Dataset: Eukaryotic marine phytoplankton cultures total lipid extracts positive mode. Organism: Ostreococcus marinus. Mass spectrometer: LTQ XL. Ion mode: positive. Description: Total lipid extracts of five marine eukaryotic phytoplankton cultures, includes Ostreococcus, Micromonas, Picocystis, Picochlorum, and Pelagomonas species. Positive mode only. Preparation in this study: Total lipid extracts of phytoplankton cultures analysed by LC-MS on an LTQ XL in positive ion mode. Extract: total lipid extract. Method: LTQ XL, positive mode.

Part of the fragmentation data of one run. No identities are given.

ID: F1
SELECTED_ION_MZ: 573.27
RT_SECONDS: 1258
Ion m/z	Abund
175.074	40
176.996	115
221.120	56
235.093	147
247.244	115
252.964	44
255.121	89
265.017	43
279.167	61
291.215	1000
317.232	73
323.201	61
335.190	218
359.211	132
378.931	58
447.193	475
485.286	186
529.203	138
END

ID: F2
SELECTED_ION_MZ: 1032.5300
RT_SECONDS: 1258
Ion m/z	Abund
561.256	131
629.162	544
754.073	173
839.438	86
891.466	58
892.319	172
893.343	133
907.251	1000
1014.435	41
END

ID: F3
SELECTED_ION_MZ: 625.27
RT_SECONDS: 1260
Ion m/z	Abund
177.005	126
221.140	202
255.197	93
265.108	223
299.188	285
309.155	151
327.208	160
343.052	505
353.122	87
371.200	70
397.210	71
415.285	1000
449.261	43
537.352	235
581.306	320
END

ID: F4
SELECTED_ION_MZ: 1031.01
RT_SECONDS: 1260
Ion m/z	Abund
613.182	84
614.369	42
719.266	61
751.065	57
752.163	133
891.243	1000
892.275	229
997.250	50
998.353	50
1011.778	52
1012.705	65
END

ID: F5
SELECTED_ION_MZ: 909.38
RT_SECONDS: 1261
Ion m/z	Abund
629.237	1000
630.228	436
631.222	183
END

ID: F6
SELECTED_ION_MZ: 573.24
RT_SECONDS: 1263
Ion m/z	Abund
175.011	46
177.021	77
217.083	43
221.112	73
235.124	104
247.144	104
253.167	40
255.209	128
265.088	87
273.289	44
291.270	1000
317.276	77
323.090	69
335.168	177
359.222	116
403.336	45
447.251	434
485.274	136
529.261	133
END

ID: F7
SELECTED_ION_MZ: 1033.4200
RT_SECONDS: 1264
Ion m/z	Abund
561.208	113
562.284	42
629.135	408
630.169	151
754.051	144
755.220	50
839.339	56
892.344	52
893.328	90
907.283	1000
908.278	356
END

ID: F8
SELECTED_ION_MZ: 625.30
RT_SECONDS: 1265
Ion m/z	Abund
176.994	138
221.152	245
255.183	53
265.051	249
299.201	400
309.163	117
327.240	117
343.053	528
353.212	93
371.223	111
397.206	101
405.293	58
415.266	1000
449.442	46
493.391	101
519.144	67
537.356	323
581.250	322
END

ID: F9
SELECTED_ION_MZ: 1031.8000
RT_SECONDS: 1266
Ion m/z	Abund
560.337	76
561.287	213
613.347	46
614.268	42
628.165	47
629.208	720
710.287	45
752.285	41
753.319	61
754.155	253
839.228	99
891.272	652
892.261	399
906.369	147
907.271	1000
999.472	48
1013.408	54
END

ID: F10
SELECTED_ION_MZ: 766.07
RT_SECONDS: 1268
Ion m/z	Abund
489.220	599
490.238	240
517.302	242
576.346	262
577.515	1000
593.291	77
603.513	173
604.599	69
607.266	270
608.129	51
629.384	62
631.525	44
663.212	55
746.915	113
747.745	106
748.580	169
749.277	95
END

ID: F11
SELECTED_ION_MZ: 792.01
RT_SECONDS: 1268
Ion m/z	Abund
283.234	280
480.550	130
493.546	177
511.066	107
521.380	119
547.327	119
573.565	149
577.481	373
601.645	138
602.634	1000
603.528	724
629.018	125
647.528	190
667.211	111
703.002	155
732.206	110
760.348	124
772.630	183
773.268	539
774.348	917
775.179	211
779.921	184
END

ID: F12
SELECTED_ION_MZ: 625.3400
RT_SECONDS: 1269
Ion m/z	Abund
177.093	159
211.062	42
221.036	267
255.108	79
265.105	279
299.133	442
309.112	217
327.187	193
339.282	97
343.153	658
353.138	100
371.111	158
397.278	65
405.276	57
415.298	1000
449.333	67
493.406	113
519.198	73
537.232	303
581.312	385
594.295	42
607.289	54
END
